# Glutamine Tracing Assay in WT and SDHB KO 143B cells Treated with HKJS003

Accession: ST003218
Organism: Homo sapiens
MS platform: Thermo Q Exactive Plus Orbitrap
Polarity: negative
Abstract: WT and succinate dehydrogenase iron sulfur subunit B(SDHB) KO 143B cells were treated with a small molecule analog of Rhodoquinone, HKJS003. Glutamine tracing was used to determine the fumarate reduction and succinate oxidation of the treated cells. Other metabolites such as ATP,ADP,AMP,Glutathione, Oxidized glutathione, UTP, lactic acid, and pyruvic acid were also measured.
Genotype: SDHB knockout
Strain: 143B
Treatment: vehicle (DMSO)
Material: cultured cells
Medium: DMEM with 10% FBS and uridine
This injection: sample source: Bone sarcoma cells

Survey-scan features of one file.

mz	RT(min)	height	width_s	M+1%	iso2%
114.018	11.03	1.1e6	19	-	-
85.028	11.03	6.4e5	17	-	-
88.038	11.03	5.6e5	12	-	-
176.018	11.03	5.3e5	13	-	-
132.028	11.03	4.3e5	13	-	-
111.008	11.05	1.8e6	19	-	-
157.051	11.05	1.2e6	22	-	-
171.067	11.05	1.1e6	22	11	-
90.008	11.05	7.7e5	12	-	-
147.067	11.05	6.7e5	23	-	-
173.046	11.05	4.2e5	20	-	-
131.035	11.07	1.9e6	17	6	21
122.035	11.07	1.5e6	19	-	-
136.051	11.07	1.2e6	17	7	-
118.040	11.07	1.2e6	22	-	-
175.062	11.07	7.9e5	22	-	-
187.062	11.07	5.4e5	10	-	-
198.078	11.07	4.9e5	25	-	-
177.077	11.07	4.8e5	10	-	-
119.024	11.07	4.8e5	19	-	-
116.024	11.07	4.7e5	16	-	-
144.056	11.07	4.4e5	22	-	-
106.040	11.10	1.4e7	10	-	-
107.035	11.10	6.4e6	22	5	-
145.051	11.10	2.7e6	22	-	-
130.040	11.10	1.2e6	19	-	-
121.051	11.10	1.2e6	22	-	-
92.024	11.10	1.1e6	20	-	-
159.067	11.10	1.0e6	19	-	-
186.078	11.10	7.3e5	23	-	-
108.019	11.10	6.7e5	19	-	-
93.008	11.10	6.7e5	10	-	-
124.051	11.10	6.7e5	19	-	-
149.046	11.10	6.1e5	16	-	-
189.078	11.10	6.0e5	19	-	-
172.062	11.10	5.6e5	17	-	-
146.035	11.10	5.2e5	10	-	-
160.051	11.10	4.8e5	20	-	-
146.071	11.10	4.1e5	23	-	-
338.989	11.17	3.4e6	19	7	-
482.975	11.22	4.9e5	13	11	-
106.040	11.44	6.8e6	28	-	-
134.894	11.51	7.4e5	6	-	-
370.021	11.71	5.1e5	35	-	-
136.051	11.75	6.5e5	10	-	-
157.123	11.80	2.5e6	9	-	-
106.040	11.83	7.0e6	17	-	-
136.051	11.83	6.6e5	15	-	-
579.028	11.87	2.5e6	10	17	5
157.123	12.26	2.6e6	29	-	-
145.097	12.38	2.4e6	19	7	-
106.040	12.45	7.7e6	32	-	-
136.051	12.45	7.6e5	27	-	-
325.080	12.50	7.3e5	10	-	-
320.063	12.51	5.6e6	10	13	3
302.052	12.51	2.5e6	10	11	3
240.051	12.51	5.2e5	11	-	-
329.094	12.52	5.1e5	11	-	-
326.076	12.52	4.5e5	10	-	-
153.066	12.67	8.6e5	26	8	-
94.979	12.76	3.4e6	381	-	-
136.051	12.84	9.7e5	7	6	-
106.040	12.91	7.7e6	10	-	-
173.104	12.93	2.0e6	20	7	-
106.040	13.13	8.6e6	12	-	-
136.051	13.13	9.7e5	9	-	-
272.884	13.28	7.2e5	226	-	-
106.040	13.29	9.7e6	7	-	-
157.123	13.29	2.7e6	61	-	-
136.051	13.29	1.1e6	17	-	-
136.051	13.61	7.9e5	6	7	-
157.123	13.71	2.8e6	17	-	-
106.040	13.83	8.5e6	20	-	-
136.051	13.85	8.9e5	9	7	-
136.051	13.92	9.0e5	4	-	-
136.051	14.12	8.6e5	7	-	-
136.051	14.29	7.6e5	9	-	-
136.051	14.38	9.3e5	4	-	-
136.051	14.48	6.6e5	6	-	-
157.123	14.50	2.7e6	25	-	-
106.040	14.72	1.1e7	9	-	-
122.035	14.72	1.5e6	17	5	-
136.051	14.72	1.1e6	9	7	-
106.040	14.84	6.6e6	6	-	-
136.051	14.87	8.6e5	9	-	-
122.035	15.01	1.2e6	32	-	-
106.040	15.16	8.4e6	15	-	-
136.051	15.16	9.0e5	7	-	-
157.123	15.23	2.8e6	30	-	-
136.051	15.35	8.4e5	10	-	-
106.040	15.52	1.0e7	15	-	-
136.051	15.52	1.1e6	16	-	-
106.040	15.67	6.6e6	4	-	-
136.051	15.88	1.0e6	6	-	-
157.123	16.00	3.0e6	54	-	-
106.040	16.03	1.1e7	19	-	-
136.051	16.03	1.4e6	9	6	-
136.051	16.29	1.3e6	13	-	-
